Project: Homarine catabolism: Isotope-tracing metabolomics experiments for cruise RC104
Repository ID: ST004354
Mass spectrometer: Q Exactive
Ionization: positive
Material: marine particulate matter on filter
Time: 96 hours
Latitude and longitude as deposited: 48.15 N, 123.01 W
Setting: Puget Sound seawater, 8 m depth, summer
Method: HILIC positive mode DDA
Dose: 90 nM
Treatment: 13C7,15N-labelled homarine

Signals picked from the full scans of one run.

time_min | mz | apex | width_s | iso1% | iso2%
14.87 | 179.9809 | 1.2e4 | 35 | - | -
14.87 | 88.0885 | 8.0e3 | 9 | - | -
14.90 | 277.1987 | 3.5e4 | 220 | - | -
14.90 | 286.0005 | 1.3e4 | 49 | - | -
14.90 | 315.9582 | 9.7e3 | 90 | - | -
14.90 | 278.9682 | 8.4e3 | 11 | - | -
14.95 | 89.0713 | 1.2e4 | 34 | - | -
14.95 | 83.0560 | 1.1e4 | 71 | - | -
14.95 | 170.0267 | 9.4e3 | 8 | - | -
14.95 | 128.0706 | 8.2e3 | 33 | - | -
14.97 | 343.2949 | 1.4e4 | 25 | - | -
14.97 | 700.8685 | 1.2e4 | 41 | - | -
14.97 | 493.9563 | 1.2e4 | 12 | - | -
14.97 | 123.0550 | 9.8e3 | 11 | - | -
14.97 | 139.0073 | 8.6e3 | 12 | - | -
14.97 | 186.9999 | 8.4e3 | 21 | - | -
14.97 | 266.9763 | 7.9e3 | 20 | - | -
14.97 | 72.0775 | 7.9e3 | 46 | - | -
14.97 | 74.0929 | 7.8e3 | 67 | - | -
14.99 | 396.9131 | 2.5e4 | 55 | - | -
14.99 | 202.0853 | 1.9e4 | 10 | - | -
14.99 | 214.0694 | 1.3e4 | 12 | - | -
14.99 | 164.0532 | 1.2e4 | 14 | - | -
15.01 | 95.0495 | 4.6e4 | 35 | - | -
15.01 | 189.0901 | 2.8e4 | 10 | - | -
15.01 | 383.3989 | 2.8e4 | 294 | - | -
15.01 | 585.8742 | 1.8e4 | 37 | - | -
15.01 | 436.8781 | 1.3e4 | 51 | - | -
15.01 | 396.3940 | 1.1e4 | 54 | - | -
15.01 | 520.3540 | 1.1e4 | 21 | - | -
15.01 | 142.0478 | 1.0e4 | 50 | - | -
15.01 | 167.0430 | 8.9e3 | 54 | - | -
15.01 | 486.8579 | 8.9e3 | 15 | - | -
15.04 | 270.1477 | 3.4e4 | 11 | - | -
15.04 | 284.1964 | 3.2e4 | 74 | - | -
15.04 | 257.1524 | 2.6e4 | 12 | - | -
15.06 | 421.9012 | 1.4e4 | 49 | - | -
15.06 | 164.0801 | 1.3e4 | 21 | - | -
15.06 | 386.9306 | 1.3e4 | 61 | - | -
15.06 | 268.9921 | 1.0e4 | 35 | - | -
